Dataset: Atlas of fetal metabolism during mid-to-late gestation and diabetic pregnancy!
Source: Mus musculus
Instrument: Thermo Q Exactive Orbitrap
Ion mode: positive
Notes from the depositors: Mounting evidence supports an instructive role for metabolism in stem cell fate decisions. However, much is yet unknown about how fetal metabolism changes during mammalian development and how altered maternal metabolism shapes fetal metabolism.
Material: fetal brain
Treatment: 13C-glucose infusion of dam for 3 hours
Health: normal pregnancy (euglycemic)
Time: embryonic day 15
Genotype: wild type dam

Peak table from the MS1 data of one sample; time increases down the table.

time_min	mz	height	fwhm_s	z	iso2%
3.97	190.0856	5.1e4	25	-	-
3.97	355.0916	4.8e4	22	-	-
3.97	326.1443	4.6e4	28	-	-
3.97	333.1096	4.2e4	19	-	-
3.97	207.1123	3.8e4	22	-	-
3.97	149.0802	3.8e4	35	-	-
3.97	171.1370	3.0e4	96	-	-
3.97	346.1301	3.0e4	16	-	-
3.97	114.0694	2.9e4	32	-	-
3.97	180.0320	2.8e4	25	-	-
3.97	339.1394	2.8e4	25	-	-
3.97	383.1795	2.4e4	19	-	-
3.97	357.1638	2.4e4	19	-	-
3.97	107.0490	2.1e4	19	-	-
3.97	158.1390	2.0e4	22	-	-
3.97	421.1356	2.0e4	22	-	-
3.97	114.0717	1.9e4	22	-	-
3.97	269.1484	1.8e4	22	-	-
3.97	254.1222	1.7e4	25	-	-
3.97	411.1722	1.5e4	19	-	-
3.97	104.0589	1.2e4	45	-	-
3.97	192.1667	1.2e4	45	-	-
4.02	229.1537	1.7e5	48	-	-
4.02	404.2161	1.4e5	25	1	-
4.02	167.0829	1.1e5	25	-	-
4.02	166.1442	9.8e4	25	-	-
4.02	210.0495	9.1e4	29	-	-
4.02	149.0592	8.7e4	25	-	-
4.02	294.1533	8.4e4	38	1	18
4.02	166.0951	7.9e4	25	-	-
4.02	166.0994	5.5e4	22	-	-
4.02	166.0970	4.4e4	32	-	-
4.02	138.0545	4.4e4	35	-	-
4.02	336.1904	4.4e4	29	-	-
4.02	300.1731	3.3e4	41	-	-
4.02	472.1795	3.3e4	19	-	-
4.02	352.1220	3.1e4	41	-	-
4.02	244.0625	2.7e4	25	-	-
4.02	77.0383	2.7e4	25	-	-
4.02	548.2944	2.6e4	22	-	-
4.02	91.0538	2.6e4	22	-	-
4.02	144.0803	2.5e4	22	-	-
4.02	120.0454	2.4e4	16	-	-
4.02	437.1677	2.2e4	25	-	-
4.02	201.1227	2.1e4	45	-	-
4.02	262.1920	2.1e4	38	-	-
4.02	517.2001	1.9e4	19	-	-
4.02	169.1329	1.9e4	112	-	-
4.02	332.1434	1.7e4	25	-	-
4.02	159.0758	1.6e4	115	-	-
4.02	316.1352	1.2e4	25	-	-
4.07	166.0631	2.2e5	25	1	-
4.07	166.0914	1.3e5	25	-	-
4.07	166.1065	1.2e5	38	-	-
4.07	166.0570	7.3e4	22	-	-
4.07	322.1051	6.1e4	32	-	-
4.07	166.1019	5.7e4	16	-	-
4.07	227.1379	5.2e4	54	-	-
4.07	212.1078	3.5e4	51	-	-
4.07	116.0615	3.3e4	38	-	-
4.07	115.0582	3.3e4	45	-	-
4.07	365.2053	2.6e4	131	-	-
4.07	158.0958	2.4e4	38	-	-
4.07	251.0532	1.8e4	19	-	-
4.07	170.0919	1.7e4	58	-	-
4.07	114.0494	1.7e4	22	-	-
4.07	257.1678	1.7e4	86	-	-
4.07	158.1237	1.5e4	22	-	-
4.07	216.0655	1.4e4	29	-	-
4.12	166.0307	8.3e4	19	-	-
4.12	184.1172	8.2e4	29	-	-
4.12	212.1175	3.6e4	48	-	-
4.12	330.0582	2.9e4	35	-	-
4.12	248.0630	2.1e4	29	-	-
4.12	278.1859	2.0e4	48	-	-
4.12	164.0368	2.0e4	26	-	-
4.12	171.0880	1.6e4	61	-	-
4.12	208.1171	1.5e4	22	-	-
4.12	104.0593	1.3e4	22	-	-
4.18	158.0806	9.5e4	45	-	-
4.18	166.1141	5.5e4	29	-	-
4.18	258.0797	4.7e4	26	-	-
4.18	189.0726	4.6e4	29	-	-
4.18	252.1238	4.5e4	23	-	-
4.18	380.1897	2.8e4	102	-	-
4.18	166.0538	2.5e4	25	-	-
4.18	302.1583	2.4e4	26	-	-
4.18	150.0756	2.3e4	41	-	-
4.18	329.0827	2.3e4	32	-	-
4.18	320.0950	1.9e4	25	-	-
4.18	139.0974	1.9e4	16	-	-
4.18	251.1272	1.7e4	13	-	-
4.18	231.1229	1.1e4	29	-	-
4.23	302.1233	1.5e5	16	-	-
4.23	231.1069	4.5e4	38	-	-
4.23	159.0620	2.7e4	29	-	-
4.23	208.0976	2.5e4	13	-	-
4.29	240.1080	1.3e5	32	-	-
4.29	148.0961	1.2e5	29	-	-
4.29	212.0615	1.2e5	38	-	-
4.29	119.0700	6.9e4	26	-	-
4.29	176.0911	5.5e4	105	-	-
4.29	269.0730	4.3e4	35	-	-
4.29	212.0727	4.3e4	57	-	-
4.29	254.1392	4.2e4	19	-	-
4.29	247.0911	3.1e4	23	-	-
4.29	255.1329	2.9e4	29	-	-
4.29	271.1386	2.0e4	19	-	-
4.29	146.0442	1.9e4	13	-	-
4.29	194.0474	1.8e4	19	-	-
4.29	478.1441	1.6e4	29	-	-
4.29	237.1223	1.4e4	32	-	-
4.34	212.0836	1.3e5	140	-	-
4.34	212.1047	1.0e5	54	-	-
4.34	212.0859	9.8e4	140	-	-
4.34	132.1216	8.9e4	13	-	-
4.34	212.1031	7.0e4	70	-	-
4.34	132.0794	5.9e4	16	-	-
4.34	268.1740	5.3e4	16	-	-
4.34	118.0497	5.1e4	19	-	-
4.34	212.0806	4.7e4	64	-	-
4.34	200.1274	3.9e4	51	-	-
4.34	212.1358	3.8e4	23	-	-
4.34	253.1281	3.5e4	35	-	-
4.34	275.1587	2.1e4	16	-	-
4.39	212.1268	1.2e5	23	-	-
4.39	200.2366	1.2e5	38	-	-
4.39	212.1111	8.9e4	19	-	-
4.39	85.0276	8.6e4	13	-	-
4.39	132.0937	7.8e4	48	-	-
4.39	267.1326	6.5e4	35	-	-
4.39	129.1020	6.2e4	19	-	-
4.39	324.1274	5.2e4	48	-	-
4.39	161.0915	5.0e4	23	-	-
4.39	232.1281	4.0e4	32	-	-
4.39	326.1797	3.4e4	19	-	-
4.39	350.1427	3.4e4	35	-	-
4.39	210.0781	3.4e4	35	-	-
4.39	438.1948	3.2e4	19	-	-
4.39	196.0796	2.9e4	54	-	-
4.39	144.0955	2.8e4	19	-	-
4.39	298.1842	2.8e4	16	-	-
4.39	274.1746	2.4e4	79	-	-
4.39	138.0424	2.3e4	19	-	-
4.39	468.2415	1.4e4	19	-	-
4.45	350.1902	1.6e5	32	1	-
4.45	192.0646	1.5e5	29	-	-
4.45	168.0761	1.0e5	35	-	-
4.45	198.0865	9.6e4	32	-	-
4.45	173.1277	6.9e4	35	-	-
4.45	136.0752	5.6e4	26	-	-
4.45	186.0865	4.6e4	32	-	-
4.45	175.0010	4.3e4	35	-	-
4.45	601.3312	3.9e4	48	-	-
4.45	189.1128	3.9e4	228	-	-
4.45	256.0955	3.2e4	16	-	-
4.45	131.0529	2.8e4	19	-	-
4.45	233.1120	2.7e4	32	-	-
4.45	346.1091	2.4e4	19	-	-
4.45	178.0855	1.9e4	29	-	-
4.45	362.0840	1.5e4	32	-	-
4.50	231.0730	2.2e5	26	1	-
4.50	159.0271	1.5e5	32	-	-
4.50	165.0856	1.4e5	26	-	-
4.50	204.2029	1.1e5	38	-	-
4.50	132.0912	1.1e5	35	-	-
4.50	420.1776	8.1e4	22	-	-
4.50	204.1667	7.0e4	13	-	-
4.50	184.0576	6.0e4	26	-	-
4.50	353.2000	5.6e4	22	-	-
4.50	144.1199	4.4e4	29	-	-
4.50	258.0934	4.2e4	35	-	-
4.50	321.0403	4.0e4	29	-	-
4.50	455.2208	3.1e4	19	-	-
4.50	204.1755	3.1e4	19	-	-
4.50	439.1833	2.8e4	16	-	-
4.50	144.0553	2.8e4	26	-	-
4.50	263.1952	2.5e4	19	-	-
4.50	300.1194	2.3e4	22	-	-
4.50	95.0605	1.8e4	23	-	-
4.50	99.0554	1.7e4	26	-	-
4.56	204.1028	2.1e5	29	-	-
4.56	204.1351	2.0e5	32	-	-
4.56	132.1079	1.8e5	38	-	-
4.56	76.0761	1.7e5	32	-	-
4.56	204.1379	1.5e5	32	-	-
4.56	132.1094	9.3e4	32	-	-
4.56	200.1753	9.2e4	22	-	-
4.56	514.3095	7.9e4	35	-	-
4.56	205.1154	7.3e4	16	-	-
4.56	257.0522	5.9e4	32	-	-
4.56	190.0817	5.8e4	25	-	-
4.56	413.1393	5.8e4	35	-	-
4.56	121.0860	4.8e4	25	-	-
4.56	322.1592	4.7e4	29	-	-
4.56	399.0171	3.8e4	22	-	-
4.56	373.1622	3.3e4	22	-	-
4.56	345.1287	3.1e4	19	-	-
4.56	307.0919	2.4e4	16	-	-
4.61	102.0662	1.1e5	29	-	-
